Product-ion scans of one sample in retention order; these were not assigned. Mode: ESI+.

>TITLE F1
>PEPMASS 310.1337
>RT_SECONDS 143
# mz	INTENSITY (%)
244.1390	100
104.0410	81
147.0960	16
120.0670	16
217.1100	16
84.0709	15
245.1033	13
129.0878	12
130.0711	11
226.1296	10
245.1379	9
286.1348	7
116.0569	7
105.0432	3
199.0948	3
238.1033	3
218.1161	3
300.1383	3
251.0925	3
181.0762	3
106.0361	2
101.0953	2
$$$$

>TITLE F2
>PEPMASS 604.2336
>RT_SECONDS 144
# mz	INTENSITY (%)
604.2339	100
489.1822	46
136.0603	33
169.1147	30
227.0783	22
261.0951	20
233.1029	18
197.1069	16
116.0577	14
360.1529	13
490.1855	12
326.1351	11
441.1875	10
245.0873	5
461.1911	4
229.0937	4
137.0622	4
361.1547	3
262.0984	3
170.1171	3
234.1057	2
119.0352	2
$$$$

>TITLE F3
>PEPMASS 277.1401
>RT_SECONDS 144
# mz	INTENSITY (%)
211.1214	100
86.0867	71
130.0351	46
136.0603	41
244.1028	40
84.0342	36
183.1288	36
120.0684	27
107.0369	17
169.1143	17
147.0608	17
227.0767	15
84.0722	15
197.1075	13
115.0742	11
171.0942	9
212.1216	9
126.0408	9
101.0599	9
249.1296	8
190.1153	7
204.1164	7
$$$$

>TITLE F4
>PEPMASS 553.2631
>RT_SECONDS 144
# mz	INTENSITY (%)
244.0969	100
245.0815	68
553.2626	60
147.0563	20
136.0572	19
120.0641	16
211.1160	14
183.1243	11
283.1078	8
310.1722	8
130.0318	7
246.0838	6
86.0848	6
343.1529	6
169.1110	4
227.0719	4
440.1956	3
311.0994	3
197.1024	2
129.0848	2
407.2102	2
408.1271	2
$$$$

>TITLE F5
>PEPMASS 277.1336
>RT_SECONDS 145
# mz	INTENSITY (%)
86.0845	100
244.0975	21
211.1157	19
130.0335	16
183.1257	14
84.0332	12
227.0703	12
120.0644	12
84.0691	12
169.1098	10
136.0566	10
147.0573	10
129.0845	9
181.1072	8
215.1092	7
197.1052	6
107.0348	6
110.0561	5
87.0850	5
166.0651	5
115.0707	4
197.1344	4
$$$$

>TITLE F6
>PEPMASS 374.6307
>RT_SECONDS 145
# mz	INTENSITY (%)
244.1274	100
167.0552	67
185.0631	34
233.0590	34
217.0998	18
147.0897	16
84.0312	12
245.1250	11
245.1157	11
104.0362	11
84.0674	10
102.0383	9
215.0511	9
130.0662	8
120.0614	8
226.1194	8
129.0809	8
168.0570	6
122.0400	6
140.0477	5
234.0624	4
186.0644	4
$$$$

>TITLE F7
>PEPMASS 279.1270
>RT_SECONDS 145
# mz	INTENSITY (%)
86.0824	100
166.0605	13
120.0625	11
84.0673	6
279.1260	5
87.0865	4
116.0531	2
84.0307	2
$$$$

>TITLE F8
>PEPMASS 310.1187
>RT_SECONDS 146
# mz	INTENSITY (%)
244.1282	100
104.0363	93
84.0670	32
120.0594	31
116.0525	30
251.0790	27
129.0806	22
217.0983	22
245.0945	20
226.1180	17
279.0745	15
147.0905	15
151.0616	15
130.0640	14
238.0926	13
86.0826	13
130.0327	13
125.0492	12
245.1350	11
244.0863	10
212.1050	10
101.0556	9
$$$$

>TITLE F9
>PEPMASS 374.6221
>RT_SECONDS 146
# mz	INTENSITY (%)
244.1220	100
167.0513	70
233.0535	38
185.0587	35
217.0944	18
147.0860	17
245.1203	12
245.1037	12
84.0291	11
104.0340	11
245.0897	11
120.0589	10
84.0654	10
215.0463	9
226.1152	9
129.0787	9
102.0362	8
130.0626	8
168.0536	6
122.0380	6
243.0367	4
140.0452	4
$$$$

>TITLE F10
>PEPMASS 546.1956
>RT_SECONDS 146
# mz	INTENSITY (%)
376.1197	100
261.0769	86
233.0868	56
136.0509	32
116.0491	28
377.1219	19
268.1177	15
143.0914	14
279.0837	12
262.0797	12
234.0894	8
431.1532	8
171.0815	7
215.1004	5
403.1608	4
546.1974	4
137.0538	3
86.0808	3
129.0791	3
120.0579	3
244.0852	3
115.0661	2
$$$$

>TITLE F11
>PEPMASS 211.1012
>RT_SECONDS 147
# mz	INTENSITY (%)
211.1011	100
86.0785	14
183.1121	11
154.0419	8
98.0393	5
138.0995	4
155.1227	3
114.0674	2
184.1138	1
155.0477	1
153.0354	1
194.0765	1
127.0607	1
166.0873	1
$$$$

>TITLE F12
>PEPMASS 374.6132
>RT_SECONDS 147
# mz	INTENSITY (%)
244.1160	100
167.0472	76
233.0483	43
185.0542	34
217.0893	21
147.0821	18
104.0317	15
245.0930	14
84.0635	12
84.0272	12
245.1134	12
215.0419	11
120.0561	11
226.1099	10
102.0337	10
130.0589	9
129.0743	8
122.0352	7
234.0508	6
116.0467	5
243.0294	5
168.0492	5
$$$$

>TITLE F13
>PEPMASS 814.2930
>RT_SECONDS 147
# mz	INTENSITY (%)
244.0795	100
760.2726	52
216.0790	39
440.1625	34
528.1972	27
293.1264	27
180.0653	27
814.2817	22
597.2057	21
517.1984	21
730.2673	21
761.2759	20
183.1119	19
263.1214	19
321.1167	18
796.2872	17
217.0756	17
147.0462	16
291.1121	16
312.1296	15
211.1012	14
245.0820	12
$$$$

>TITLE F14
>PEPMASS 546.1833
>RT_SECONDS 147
# mz	INTENSITY (%)
286.1180	100
136.0476	51
376.1120	31
261.0697	28
183.1113	25
233.0815	20
211.1010	19
287.1209	15
377.1145	10
86.0774	9
116.0462	9
235.0967	9
263.0866	6
189.0839	6
143.0881	6
268.1106	5
120.0569	5
244.0800	4
129.0762	4
279.0777	4
137.0518	4
215.0940	3
$$$$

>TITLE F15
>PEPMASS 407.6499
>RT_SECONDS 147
# mz	INTENSITY (%)
244.0803	100
216.0785	61
215.0965	45
147.0459	35
227.0573	33
212.0838	27
86.0782	26
311.1335	25
230.0914	25
263.1210	24
195.0748	23
291.1104	23
139.0937	22
153.0707	21
321.1167	21
217.0764	21
198.0727	20
339.1225	19
150.0601	19
180.0649	18
298.1152	17
197.0889	17
$$$$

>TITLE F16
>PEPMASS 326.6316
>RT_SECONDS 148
# mz	INTENSITY (%)
244.0742	100
185.1229	41
86.0767	37
169.0950	26
147.0427	24
213.1116	18
227.0515	17
130.0198	16
310.1425	15
197.0836	14
245.0770	9
84.0251	7
211.0963	4
191.1038	4
115.0597	4
186.1259	3
183.1081	3
311.1449	2
101.0479	2
198.0818	2
$$$$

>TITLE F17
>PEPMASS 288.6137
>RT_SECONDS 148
# mz	INTENSITY (%)
110.0459	100
116.0440	77
223.1045	48
251.0933	45
86.0759	25
178.0936	23
111.0477	6
252.0947	5
138.0343	5
117.0460	3
95.0381	3
224.1077	3
206.0824	3
161.0718	3
183.1071	3
179.0952	2
211.0961	2
$$$$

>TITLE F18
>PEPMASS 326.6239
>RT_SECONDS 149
# mz	INTENSITY (%)
244.0683	100
185.1183	43
86.0745	36
169.0910	24
147.0391	23
213.1067	19
197.0789	16
227.0452	15
130.0173	14
310.1355	14
245.0714	9
84.0228	7
191.0988	5
115.0576	4
186.1213	4
211.0918	3
198.0765	3
170.0942	2
311.1367	2
101.0459	2
183.1058	2
$$$$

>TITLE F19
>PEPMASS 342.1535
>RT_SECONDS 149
# mz	INTENSITY (%)
229.0970	100
86.0754	17
342.1524	16
183.1040	14
211.0904	11
230.1003	8
116.0403	5
199.1327	3
132.0685	3
323.0880	3
84.0583	2
$$$$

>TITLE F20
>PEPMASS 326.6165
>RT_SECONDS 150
# mz	INTENSITY (%)
244.0629	100
185.1136	41
86.0725	33
169.0872	22
147.0358	20
213.1010	19
227.0398	16
197.0740	15
130.0142	15
310.1289	14
128.0710	8
245.0634	7
84.0207	7
191.0942	7
211.0860	5
115.0558	3
183.0979	3
198.0743	3
186.1170	3
311.1271	3
217.0647	2
87.0755	2
$$$$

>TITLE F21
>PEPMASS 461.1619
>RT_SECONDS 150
# mz	INTENSITY (%)
229.0923	100
110.0402	51
251.0818	46
223.0947	33
461.1623	19
178.0848	16
157.0522	13
205.0444	13
86.0722	12
230.0943	9
183.0984	9
120.0468	9
233.0318	7
252.0853	6
433.1772	6
136.0355	5
245.0617	5
116.0383	5
316.1003	5
224.0950	4
111.0432	4
206.0462	4
$$$$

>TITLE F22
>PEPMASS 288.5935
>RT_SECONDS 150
# mz	INTENSITY (%)
110.0381	100
116.0357	84
251.0756	58
223.0888	46
86.0706	28
178.0806	21
252.0788	7
224.0914	5
111.0402	5
138.0242	4
117.0387	4
161.0611	4
183.0947	3
206.0678	3
83.0356	3
179.0833	2
211.0819	2
93.0162	2
95.0316	2
$$$$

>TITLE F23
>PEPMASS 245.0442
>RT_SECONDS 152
# mz	INTENSITY (%)
245.0441	100
154.0210	44
120.0389	36
217.0596	13
172.0521	7
153.0131	6
98.0250	3
148.0263	3
121.0408	2
131.0054	2
155.0239	2
103.0181	2
125.0272	2
218.0624	2
126.0345	1
105.0341	1
111.9865	1
137.0204	1
$$$$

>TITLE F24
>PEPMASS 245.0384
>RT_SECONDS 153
# mz	INTENSITY (%)
245.0383	100
154.0164	46
120.0362	42
217.0534	13
172.0485	7
153.0091	5
98.0235	4
155.0198	3
137.0207	3
121.0405	3
103.0156	2
131.0010	2
148.0230	2
126.0306	2
218.0560	2
125.0247	2
200.0330	1
91.0197	1
189.0680	1
$$$$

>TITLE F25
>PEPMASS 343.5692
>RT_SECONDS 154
# mz	INTENSITY (%)
229.0651	100
142.0415	38
214.0461	36
156.0338	18
169.0419	17
112.0427	12
186.0617	12
230.0676	11
311.0617	11
120.0333	10
127.0367	10
197.0258	8
155.0209	8
157.0464	7
217.0487	5
183.0773	5
215.0485	3
86.0617	3
216.0497	3
310.0784	3
140.0260	3
154.0366	3
$$$$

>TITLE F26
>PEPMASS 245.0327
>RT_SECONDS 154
# mz	INTENSITY (%)
245.0316	100
154.0137	66
120.0334	42
217.0483	16
172.0434	12
153.0028	8
155.0184	5
98.0213	5
105.0247	3
228.0118	3
120.0075	3
103.0112	2
121.0320	2
121.0452	2
130.9965	2
189.0672	2
98.0468	2
218.0562	2
91.0167	2
173.0426	2
175.0190	2
152.9437	2
$$$$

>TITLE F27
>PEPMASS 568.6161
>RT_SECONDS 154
# mz	INTENSITY (%)
230.0235	100
226.0305	20
231.0224	12
213.0042	9
129.0508	8
339.0721	8
86.0626	7
198.0455	7
468.0647	6
115.0407	5
84.0477	4
197.0529	3
227.0308	3
133.0076	3
329.0529	3
183.0768	3
214.0716	2
215.0545	2
$$$$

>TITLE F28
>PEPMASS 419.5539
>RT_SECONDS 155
# mz	INTENSITY (%)
230.0183	100
337.0843	33
365.0683	31
217.0429	22
155.0171	21
183.0734	16
245.0271	15
212.9989	14
399.0384	14
231.0208	13
252.0296	12
120.0312	9
133.0049	8
338.0882	8
127.0339	8
366.0693	7
86.0602	7
240.0715	5
116.0214	4
218.0468	3
302.0247	3
400.0469	3
$$$$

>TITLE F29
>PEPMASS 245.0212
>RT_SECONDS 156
# mz	INTENSITY (%)
245.0211	100
120.0277	71
154.0057	46
98.0163	16
217.0375	10
172.0365	8
152.9989	7
121.0294	5
155.0083	3
103.0096	3
137.0115	2
130.9904	2
125.0131	2
199.0349	1
91.0131	1
$$$$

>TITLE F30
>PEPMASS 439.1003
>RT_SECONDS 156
# mz	INTENSITY (%)
211.0517	100
439.1001	62
324.0867	58
183.0690	53
86.0586	36
229.0546	35
326.0652	32
116.0192	24
212.0546	13
325.0904	10
184.0715	6
327.0684	5
98.0170	5
230.0568	4
296.1048	4
125.9986	3
87.0612	2
$$$$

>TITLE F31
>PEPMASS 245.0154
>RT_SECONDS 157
# mz	INTENSITY (%)
245.0154	100
120.0249	48
154.0020	25
217.0339	9
98.0143	8
172.0317	3
121.0287	3
152.9947	3
103.0057	2
130.9884	2
155.0054	1
148.0067	1
218.0370	1
$$$$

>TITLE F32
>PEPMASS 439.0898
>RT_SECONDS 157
# mz	INTENSITY (%)
211.0465	100
439.0900	62
183.0645	57
324.0784	54
86.0562	47
229.0493	43
326.0568	30
116.0166	26
212.0488	11
325.0811	7
98.0140	7
125.9963	6
213.0619	5
184.0665	5
327.0616	5
230.0509	4
87.0594	2
296.0983	2
342.0809	2
$$$$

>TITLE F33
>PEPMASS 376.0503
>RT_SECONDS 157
# mz	INTENSITY (%)
229.0489	100
120.0249	40
376.0511	28
217.0323	18
245.0152	17
230.0513	9
86.0561	7
110.0209	6
251.0343	4
121.0271	4
218.0347	4
183.0644	3
103.0061	3
116.0160	2
$$$$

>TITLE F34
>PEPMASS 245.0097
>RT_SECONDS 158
# mz	INTENSITY (%)
245.0096	100
120.0218	62
153.9988	41
98.0114	12
172.0275	6
217.0272	6
152.9908	6
121.0224	3
91.0104	3
103.0034	3
130.9888	2
197.0310	2
153.9699	2
173.0331	2
148.0043	2
99.0154	2
86.0517	2
126.0174	1
$$$$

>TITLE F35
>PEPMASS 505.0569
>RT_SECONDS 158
# mz	INTENSITY (%)
229.0437	100
230.0027	21
136.0089	21
249.0381	11
230.0462	10
86.0541	9
226.0090	5
277.0202	4
116.0128	2
212.9842	2
183.0590	2
197.0321	2
$$$$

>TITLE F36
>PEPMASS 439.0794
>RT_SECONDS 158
# mz	INTENSITY (%)
211.0412	100
86.0542	58
439.0795	57
324.0716	50
229.0433	48
183.0606	46
326.0511	33
116.0139	32
155.0052	12
213.0553	11
212.0436	9
325.0721	8
120.0217	8
110.0164	8
127.0248	7
185.0734	7
230.0434	5
327.0524	5
184.0610	4
296.0877	4
125.9928	4
136.0066	3
$$$$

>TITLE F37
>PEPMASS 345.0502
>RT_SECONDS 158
# mz	INTENSITY (%)
110.0160	100
251.0252	76
229.0412	59
223.0444	51
116.0125	38
178.0451	32
86.0532	23
165.9783	10
252.0278	10
183.0577	8
224.0465	7
234.0072	7
137.9976	7
230.0432	5
211.0409	5
217.0426	5
83.0184	5
111.0165	4
95.0121	3
206.0268	3
179.0496	3
319.0526	3
$$$$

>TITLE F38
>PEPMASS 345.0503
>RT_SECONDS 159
# mz	INTENSITY (%)
110.0161	100
251.0258	78
229.0412	61
223.0448	51
116.0121	29
178.0455	27
86.0531	23
252.0281	8
137.9971	6
224.0460	6
217.0423	6
230.0435	5
165.9777	5
183.0569	5
111.0185	4
234.0087	4
211.0388	4
206.0253	3
330.0291	3
179.0487	3
161.0274	3
95.0122	3
$$$$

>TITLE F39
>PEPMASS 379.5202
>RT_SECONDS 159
# mz	INTENSITY (%)
118.0272	100
217.0255	100
245.0076	85
344.0124	72
226.9901	67
143.0466	59
268.0323	52
102.0040	52
120.0207	43
171.0286	43
229.0039	35
199.0087	27
84.0020	25
183.0220	22
326.0116	20
219.0385	15
246.0087	14
169.0124	13
316.0083	12
218.0284	12
247.0101	12
141.0332	11
$$$$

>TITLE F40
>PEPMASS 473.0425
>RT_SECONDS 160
# mz	INTENSITY (%)
229.0411	100
217.0259	18
245.0069	13
230.0435	11
376.0367	8
120.0207	7
473.0429	6
218.0277	2
$$$$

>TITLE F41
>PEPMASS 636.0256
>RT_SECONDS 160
# mz	INTENSITY (%)
376.0010	100
260.9942	64
233.0128	42
120.0205	28
377.0039	22
136.0080	17
358.0361	14
116.0129	11
278.9955	11
521.0197	10
261.9977	9
233.0491	9
261.0290	8
636.0247	7
493.0368	7
234.0163	6
86.0532	5
522.0203	3
378.0067	3
489.0328	3
359.0390	3
244.0086	2
$$$$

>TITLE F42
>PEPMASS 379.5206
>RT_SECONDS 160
# mz	INTENSITY (%)
118.0276	100
217.0270	81
245.0068	74
344.0110	65
268.0321	64
143.0466	59
102.0044	56
226.9915	54
171.0275	47
120.0209	40
84.0024	26
229.0035	25
199.0083	23
229.0419	21
183.0217	19
326.0108	19
246.0102	16
345.0164	15
218.0286	14
169.0143	12
116.0125	12
86.0548	11
$$$$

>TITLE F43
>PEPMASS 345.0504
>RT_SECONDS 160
# mz	INTENSITY (%)
110.0165	100
251.0265	88
229.0407	69
223.0444	57
116.0129	40
178.0457	35
86.0534	29
252.0277	10
137.9992	8
183.0572	6
111.0191	6
217.0430	6
234.0084	6
179.0479	5
230.0433	5
128.0434	5
165.9744	4
206.0266	4
224.0441	4
211.0336	4
319.0515	4
330.0272	4
$$$$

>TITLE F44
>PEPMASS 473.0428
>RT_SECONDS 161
# mz	INTENSITY (%)
229.0413	100
217.0257	17
245.0063	12
230.0428	10
376.0347	10
120.0207	9
473.0399	5
183.0565	3
86.0531	3
218.0251	2
$$$$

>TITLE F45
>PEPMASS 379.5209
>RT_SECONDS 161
# mz	INTENSITY (%)
118.0272	100
143.0481	86
245.0061	86
120.0221	81
344.0092	79
217.0285	72
226.9929	59
102.0037	54
268.0323	51
169.0141	38
229.0410	36
116.0134	28
199.0087	27
86.0546	26
171.0287	26
110.0166	24
345.0119	23
229.0040	22
183.0240	22
244.0072	22
84.0012	18
342.0155	17
$$$$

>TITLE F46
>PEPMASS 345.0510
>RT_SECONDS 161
# mz	INTENSITY (%)
110.0168	100
251.0267	72
223.0474	47
229.0409	41
116.0131	37
86.0537	20
178.0449	16
165.9812	11
230.0417	10
227.0602	9
114.0378	9
255.0418	8
120.0235	8
227.9986	8
128.0424	7
223.0179	7
92.9971	7
117.0156	7
252.0401	7
206.0256	6
111.0194	6
244.0084	6
$$$$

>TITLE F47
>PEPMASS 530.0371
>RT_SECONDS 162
# mz	INTENSITY (%)
229.0414	100
155.0048	25
127.0232	24
530.0367	12
302.0006	11
230.0441	11
120.0210	7
376.0389	7
399.0063	4
283.9992	3
274.0203	3
$$$$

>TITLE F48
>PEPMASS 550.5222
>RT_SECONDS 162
# mz	INTENSITY (%)
230.0000	100
136.0081	27
365.0392	19
155.0046	18
235.0278	16
217.0257	13
337.0585	13
231.0019	10
183.0584	10
245.0072	9
212.9819	8
263.0097	8
127.0237	6
132.9941	5
399.0066	4
252.0105	4
120.0214	4
366.0413	4
360.0152	4
338.0605	3
236.0314	3
240.0521	3
$$$$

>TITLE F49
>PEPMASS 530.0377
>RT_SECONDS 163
# mz	INTENSITY (%)
229.0417	100
127.0231	27
155.0045	26
530.0379	13
230.0452	12
302.0010	9
120.0212	9
376.0395	5
399.0045	4
283.9990	3
274.0208	3
$$$$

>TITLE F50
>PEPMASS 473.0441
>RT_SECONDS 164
# mz	INTENSITY (%)
229.0418	100
217.0275	15
230.0464	13
245.0064	9
116.0135	8
120.0213	8
86.0540	6
376.0396	6
136.0078	5
473.0381	5
235.0311	3
110.0153	3
155.0000	3
211.0407	2
156.0067	2
127.0239	2
183.0028	2
$$$$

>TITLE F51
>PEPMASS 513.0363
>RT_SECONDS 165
# mz	INTENSITY (%)
244.9933	100
171.0650	27
120.0213	18
455.0441	16
199.0464	16
217.0266	14
245.9965	13
226.9909	13
342.0140	11
344.0144	10
84.0029	9
195.0176	8
199.0104	6
472.0616	6
125.9924	6
101.0202	6
486.0339	5
86.0536	5
197.0317	5
456.0471	5
292.0222	5
169.0510	5
$$$$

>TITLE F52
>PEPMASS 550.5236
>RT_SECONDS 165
# mz	INTENSITY (%)
230.0007	100
136.0088	36
155.0053	21
365.0389	20
235.0286	19
217.0267	16
337.0581	14
245.0070	12
212.9825	11
183.0590	11
230.9983	10
263.0092	10
127.0235	7
120.0211	7
116.0128	5
399.0080	5
360.0152	5
252.0119	5
132.9955	4
366.0406	4
240.0513	4
86.0545	4
$$$$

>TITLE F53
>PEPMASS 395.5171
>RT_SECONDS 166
# mz	INTENSITY (%)
136.0080	100
229.0420	70
86.0540	57
120.0210	53
217.0232	37
245.0066	28
233.0140	27
262.0007	25
91.0082	22
116.0141	22
157.0025	20
228.9822	19
383.0408	19
110.0161	19
145.0065	19
216.9914	18
155.0036	18
118.9918	18
260.9937	16
317.9793	16
302.0061	15
202.9825	15
$$$$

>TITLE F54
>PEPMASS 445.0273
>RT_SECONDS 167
# mz	INTENSITY (%)
136.0086	100
229.0426	60
235.0289	51
383.0416	48
217.0271	32
399.0069	29
245.0087	22
155.0042	19
263.0100	13
286.0381	13
120.0214	11
127.0245	11
384.0436	10
230.0448	10
137.0100	10
86.0543	9
400.0119	8
116.0138	6
236.0314	6
118.9913	5
360.0173	5
91.0094	5
$$$$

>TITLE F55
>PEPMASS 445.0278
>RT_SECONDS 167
# mz	INTENSITY (%)
136.0089	100
229.0431	49
235.0284	43
383.0428	42
217.0275	27
399.0096	23
245.0082	22
155.0055	21
263.0107	15
120.0219	13
127.0231	12
286.0366	11
384.0437	10
137.0108	8
230.0439	7
400.0132	7
236.0313	7
86.0535	5
218.0302	4
118.9908	4
91.0087	4
371.0271	3
$$$$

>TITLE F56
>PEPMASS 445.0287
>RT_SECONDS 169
# mz	INTENSITY (%)
136.0091	100
229.0424	63
235.0293	56
383.0434	52
399.0096	29
245.0089	25
217.0283	24
286.0366	18
155.0060	17
263.0114	14
127.0245	14
384.0435	13
120.0223	10
137.0109	9
236.0313	8
400.0124	8
86.0530	6
118.9901	6
230.0460	6
91.0091	5
116.0139	4
218.0280	4
$$$$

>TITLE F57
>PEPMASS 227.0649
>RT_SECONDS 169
# mz	INTENSITY (%)
227.0647	100
86.0552	55
154.0831	21
182.0617	15
199.0804	13
114.0356	8
155.0864	7
199.0343	5
183.0508	5
200.0898	4
207.9794	3
183.0698	3
211.0014	3
126.0299	3
103.9960	2
208.9615	2
209.0485	2
183.0101	2
86.0096	2
152.9999	2
$$$$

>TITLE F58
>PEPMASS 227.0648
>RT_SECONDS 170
# mz	INTENSITY (%)
227.0647	100
86.0547	54
114.0364	17
199.0825	16
182.0626	16
154.0846	9
183.0025	5
200.0868	5
170.0263	4
184.9798	4
87.0582	3
153.0292	3
84.9969	3
99.0527	2
142.0114	2
198.0113	2
199.0454	2
167.9653	2
98.0498	2
112.0418	2
185.9871	2
155.0902	2
$$$$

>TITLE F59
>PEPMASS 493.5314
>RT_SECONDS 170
# mz	INTENSITY (%)
116.0135	100
136.0082	46
235.0299	31
365.0417	26
399.0120	22
155.0064	20
337.0624	17
120.0225	17
263.0117	17
229.0451	17
217.0272	16
245.0071	12
86.0537	11
183.0598	10
127.0228	9
480.0456	8
110.0184	6
137.0100	6
252.0096	6
215.0384	5
240.0567	5
117.0136	5
$$$$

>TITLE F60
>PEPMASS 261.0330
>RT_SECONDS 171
# mz	INTENSITY (%)
120.0224	100
261.0332	88
233.0510	28
86.0550	21
188.0506	16
216.0319	11
170.0231	6
114.0352	5
103.0054	5
121.0257	4
105.0193	4
132.0176	3
234.0533	3
112.9802	3
91.0111	2
113.9856	2
87.0573	2
217.0338	2
$$$$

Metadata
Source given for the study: Escherichia coli
MS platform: maXis 4G
Preparation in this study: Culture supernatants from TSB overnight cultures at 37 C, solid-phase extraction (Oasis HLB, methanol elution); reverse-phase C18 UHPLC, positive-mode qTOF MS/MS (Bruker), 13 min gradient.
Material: culture supernatant
Medium: tryptic soy broth
Extract: solid-phase extraction, methanol eluate
Data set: AMG Bloom Attack
Keywords: bacteria, cultures, bloom
